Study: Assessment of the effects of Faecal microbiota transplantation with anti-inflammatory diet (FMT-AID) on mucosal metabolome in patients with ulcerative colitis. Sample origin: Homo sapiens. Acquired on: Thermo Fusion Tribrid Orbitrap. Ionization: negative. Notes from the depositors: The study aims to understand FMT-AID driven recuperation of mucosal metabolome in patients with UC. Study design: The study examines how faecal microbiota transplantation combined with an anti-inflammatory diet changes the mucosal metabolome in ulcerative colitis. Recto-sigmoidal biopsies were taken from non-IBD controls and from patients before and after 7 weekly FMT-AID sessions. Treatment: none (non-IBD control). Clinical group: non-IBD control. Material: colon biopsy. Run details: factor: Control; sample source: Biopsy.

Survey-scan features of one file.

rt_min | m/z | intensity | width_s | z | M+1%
2.16 | 75.009 | 1.9e5 | 123 | - | -
2.16 | 359.074 | 5.9e4 | 13 | - | -
2.16 | 332.055 | 3.5e4 | 20 | - | -
2.16 | 145.923 | 2.9e4 | 95 | - | -
2.16 | 608.032 | 2.5e4 | 11 | - | -
2.16 | 472.963 | 2.4e4 | 13 | - | -
2.16 | 404.908 | 2.3e4 | 14 | - | -
2.16 | 426.911 | 2.3e4 | 11 | - | -
2.16 | 388.994 | 2.1e4 | 11 | - | -
2.16 | 207.064 | 2.0e4 | 11 | - | -
2.16 | 84.951 | 1.8e4 | 47 | - | -
2.16 | 445.944 | 1.6e4 | 14 | - | -
2.16 | 412.976 | 1.4e4 | 7 | - | -
2.19 | 289.937 | 2.1e5 | 49 | - | -
2.19 | 231.099 | 4.0e4 | 11 | - | -
2.19 | 390.934 | 2.1e4 | 11 | - | -
2.19 | 245.895 | 2.0e4 | 26 | - | -
2.19 | 226.909 | 1.7e4 | 34 | - | -
2.22 | 243.899 | 5.1e4 | 25 | - | -
2.22 | 163.929 | 1.6e4 | 25 | - | -
2.25 | 347.110 | 1.4e5 | 7 | - | -
2.28 | 185.963 | 3.0e5 | 11 | - | -
2.28 | 247.963 | 2.5e5 | 9 | - | -
2.28 | 202.965 | 1.3e5 | 9 | - | -
2.28 | 188.056 | 8.4e4 | 27 | - | -
2.28 | 333.052 | 6.7e4 | 9 | - | -
2.28 | 237.934 | 6.3e4 | 9 | - | -
2.28 | 418.003 | 6.3e4 | 12 | - | -
2.28 | 188.018 | 5.8e4 | 9 | - | -
2.28 | 403.055 | 5.3e4 | 12 | - | -
2.28 | 227.905 | 5.3e4 | 10 | - | -
2.28 | 416.994 | 4.7e4 | 12 | - | -
2.28 | 264.953 | 4.0e4 | 9 | - | -
2.28 | 232.998 | 3.9e4 | 9 | - | -
2.28 | 297.945 | 3.4e4 | 9 | - | -
2.28 | 186.963 | 2.9e4 | 9 | - | -
2.28 | 438.036 | 2.3e4 | 10 | - | -
2.28 | 439.984 | 2.2e4 | 9 | - | -
2.28 | 425.037 | 1.8e4 | 9 | - | -
2.28 | 502.084 | 1.8e4 | 7 | - | -
2.28 | 175.969 | 1.8e4 | 34 | - | -
2.31 | 340.059 | 2.6e5 | 10 | 1 | 11
2.31 | 191.946 | 9.4e4 | 39 | - | -
2.31 | 375.026 | 6.2e4 | 16 | - | -
2.31 | 416.054 | 4.6e4 | 12 | - | -
2.31 | 408.047 | 3.5e4 | 12 | - | -
2.31 | 229.902 | 3.2e4 | 12 | - | -
2.31 | 373.997 | 2.2e4 | 9 | - | -
2.31 | 401.039 | 2.1e4 | 7 | - | -
2.31 | 231.020 | 2.1e4 | 12 | - | -
2.31 | 224.909 | 2.0e4 | 25 | - | -
2.31 | 416.045 | 2.0e4 | 9 | - | -
2.31 | 160.999 | 1.7e4 | 7 | - | -
2.31 | 406.965 | 1.6e4 | 9 | - | -
2.31 | 365.103 | 1.6e4 | 7 | - | -
2.31 | 177.021 | 1.5e4 | 84 | - | -
2.31 | 412.071 | 1.4e4 | 7 | - | -
2.31 | 142.925 | 1.3e4 | 45 | - | -
2.34 | 321.016 | 1.1e5 | 16 | 1 | 11
2.34 | 161.913 | 7.2e4 | 23 | - | -
2.34 | 413.105 | 4.0e4 | 19 | - | -
2.34 | 363.108 | 3.5e4 | 12 | - | -
2.34 | 360.099 | 3.3e4 | 10 | - | -
2.34 | 293.008 | 2.9e4 | 14 | - | -
2.34 | 275.998 | 2.6e4 | 39 | - | -
2.34 | 292.000 | 2.5e4 | 12 | - | -
2.34 | 265.989 | 2.5e4 | 14 | - | -
2.34 | 241.899 | 2.3e4 | 25 | - | -
2.34 | 324.992 | 2.0e4 | 10 | - | -
2.34 | 259.934 | 1.8e4 | 30 | - | -
2.34 | 325.089 | 1.7e4 | 7 | - | -
2.34 | 534.116 | 1.7e4 | 10 | - | -
2.34 | 292.926 | 1.6e4 | 9 | - | -
2.34 | 327.990 | 1.3e4 | 10 | - | -
2.37 | 189.040 | 2.3e5 | 17 | 1 | 7
2.37 | 276.018 | 1.9e5 | 16 | 1 | 8
2.37 | 129.976 | 1.8e5 | 42 | - | -
2.37 | 275.010 | 1.5e5 | 16 | - | -
2.37 | 130.087 | 1.1e5 | 19 | - | -
2.37 | 214.880 | 7.6e4 | 23 | - | -
2.37 | 406.105 | 6.3e4 | 12 | - | -
2.37 | 126.031 | 3.7e4 | 200 | - | -
2.37 | 389.003 | 3.6e4 | 16 | - | -
2.37 | 326.982 | 3.4e4 | 16 | - | -
2.37 | 370.998 | 3.3e4 | 14 | - | -
2.37 | 367.100 | 2.5e4 | 16 | - | -
2.37 | 435.088 | 2.4e4 | 37 | - | -
2.37 | 181.938 | 2.4e4 | 41 | - | -
2.37 | 338.006 | 2.3e4 | 12 | - | -
2.37 | 317.021 | 2.2e4 | 12 | - | -
2.37 | 295.008 | 2.0e4 | 10 | - | -
2.37 | 213.010 | 1.9e4 | 7 | - | -
2.37 | 346.940 | 1.9e4 | 12 | - | -
2.37 | 259.007 | 1.9e4 | 35 | - | -
2.37 | 290.929 | 1.8e4 | 7 | - | -
2.37 | 148.970 | 1.6e4 | 9 | - | -
2.37 | 264.981 | 1.6e4 | 9 | - | -
2.37 | 213.002 | 1.6e4 | 23 | - | -
2.37 | 104.928 | 1.5e4 | 33 | - | -
2.37 | 174.002 | 1.4e4 | 26 | - | -
2.37 | 443.014 | 1.4e4 | 7 | - | -
2.37 | 274.023 | 1.3e4 | 9 | - | -
2.37 | 226.824 | 1.2e4 | 9 | - | -
2.39 | 252.916 | 9.2e4 | 46 | - | -
2.39 | 88.040 | 8.8e4 | 16 | - | -
2.39 | 198.038 | 8.0e4 | 14 | - | -
2.39 | 175.025 | 4.3e4 | 72 | - | -
2.39 | 167.932 | 3.2e4 | 30 | - | -
2.39 | 215.029 | 3.1e4 | 10 | - | -
2.39 | 280.014 | 3.1e4 | 14 | - | -
2.39 | 410.048 | 2.4e4 | 133 | - | -
2.39 | 344.006 | 2.4e4 | 14 | - | -
2.39 | 342.998 | 2.3e4 | 12 | - | -
2.39 | 248.922 | 2.1e4 | 43 | - | -
2.39 | 242.888 | 2.0e4 | 23 | - | -
2.39 | 243.028 | 1.9e4 | 16 | - | -
2.39 | 132.946 | 1.8e4 | 89 | - | -
2.39 | 229.976 | 1.8e4 | 12 | - | -
2.39 | 346.006 | 1.8e4 | 12 | - | -
2.39 | 256.894 | 1.7e4 | 31 | - | -
2.39 | 232.859 | 1.5e4 | 14 | - | -
2.39 | 319.036 | 1.3e4 | 7 | - | -
2.42 | 207.919 | 6.8e4 | 42 | - | -
2.42 | 171.947 | 4.8e4 | 119 | - | -
2.42 | 199.981 | 2.3e4 | 33 | - | -
2.42 | 212.973 | 2.2e4 | 9 | - | -
2.42 | 188.009 | 1.6e4 | 7 | - | -
2.42 | 280.989 | 1.3e4 | 26 | - | -
2.45 | 99.926 | 8.1e4 | 128 | - | -
2.45 | 145.014 | 4.6e4 | 88 | - | -
2.45 | 274.974 | 2.2e4 | 12 | - | -
2.45 | 187.873 | 2.0e4 | 19 | - | -
2.45 | 104.021 | 1.9e4 | 40 | - | -
2.45 | 245.947 | 1.6e4 | 42 | - | -
2.45 | 302.899 | 1.4e4 | 12 | - | -
2.45 | 159.878 | 1.2e4 | 14 | - | -
2.48 | 143.933 | 7.1e4 | 73 | - | -
2.48 | 122.894 | 3.1e4 | 31 | - | -
2.48 | 357.925 | 2.6e4 | 30 | - | -
2.48 | 292.909 | 2.0e4 | 30 | - | -
2.48 | 216.880 | 1.8e4 | 16 | - | -
2.48 | 336.061 | 1.7e4 | 31 | - | -
2.48 | 440.977 | 1.7e4 | 42 | - | -
2.48 | 299.829 | 1.4e4 | 10 | - | -
2.48 | 198.895 | 1.2e4 | 30 | - | -
2.51 | 164.957 | 1.8e5 | 122 | - | -
2.51 | 126.905 | 8.8e4 | 72 | - | -
2.51 | 261.851 | 6.9e4 | 94 | - | -
2.51 | 218.817 | 4.3e4 | 19 | - | -
2.51 | 232.944 | 3.7e4 | 101 | - | -
2.51 | 165.894 | 2.9e4 | 33 | - | -
2.51 | 309.857 | 2.6e4 | 92 | - | -
2.51 | 167.021 | 2.6e4 | 14 | - | -
2.51 | 264.882 | 2.0e4 | 105 | - | -
2.51 | 226.928 | 2.0e4 | 106 | - | -
2.51 | 200.851 | 1.9e4 | 17 | - | -
2.51 | 195.904 | 1.8e4 | 24 | - | -
2.51 | 216.929 | 1.8e4 | 44 | - | -
2.51 | 151.023 | 1.7e4 | 33 | - | -
2.51 | 327.010 | 1.5e4 | 94 | - | -
2.51 | 297.919 | 1.4e4 | 12 | - | -
2.54 | 215.868 | 1.9e5 | 24 | - | -
2.54 | 241.892 | 1.1e5 | 94 | - | -
2.54 | 119.907 | 7.3e4 | 40 | - | -
2.54 | 228.846 | 6.3e4 | 16 | - | -
2.54 | 146.923 | 4.7e4 | 99 | - | -
2.54 | 221.852 | 4.5e4 | 10 | - | -
2.54 | 271.057 | 4.4e4 | 53 | - | -
2.54 | 309.880 | 3.4e4 | 92 | - | -
2.54 | 223.849 | 3.3e4 | 12 | - | -
2.54 | 205.933 | 3.0e4 | 80 | - | -
2.54 | 291.875 | 2.7e4 | 96 | - | -
2.54 | 229.882 | 2.0e4 | 14 | - | -
2.54 | 167.837 | 1.9e4 | 9 | - | -
2.54 | 189.871 | 1.6e4 | 23 | - | -
2.54 | 202.916 | 1.6e4 | 89 | - | -
2.54 | 207.999 | 1.6e4 | 47 | - | -
2.54 | 178.872 | 1.5e4 | 23 | - | -
2.54 | 262.912 | 1.4e4 | 85 | - | -
2.54 | 282.822 | 1.3e4 | 10 | - | -
2.54 | 248.909 | 1.3e4 | 21 | - | -
2.54 | 233.878 | 1.3e4 | 7 | - | -
2.57 | 225.897 | 2.4e5 | 94 | - | -
2.57 | 257.819 | 2.2e5 | 24 | - | -
2.57 | 255.822 | 2.1e5 | 24 | - | -
2.57 | 207.837 | 1.7e5 | 16 | - | -
2.57 | 205.840 | 1.6e5 | 16 | - | -
2.57 | 217.865 | 1.3e5 | 23 | - | -
2.57 | 163.897 | 1.1e5 | 30 | - | -
2.57 | 265.851 | 9.5e4 | 28 | - | -
2.57 | 219.845 | 8.4e4 | 26 | - | -
2.57 | 259.816 | 6.2e4 | 26 | - | -
2.57 | 221.842 | 5.4e4 | 28 | - | -
2.57 | 267.848 | 5.3e4 | 24 | - | -
2.57 | 182.991 | 5.3e4 | 33 | - | -
2.57 | 220.814 | 4.6e4 | 17 | - | -
2.57 | 230.843 | 4.5e4 | 16 | - | -
2.57 | 209.834 | 4.5e4 | 17 | - | -
2.57 | 128.959 | 4.4e4 | 108 | - | -
2.57 | 185.875 | 4.2e4 | 21 | - | -
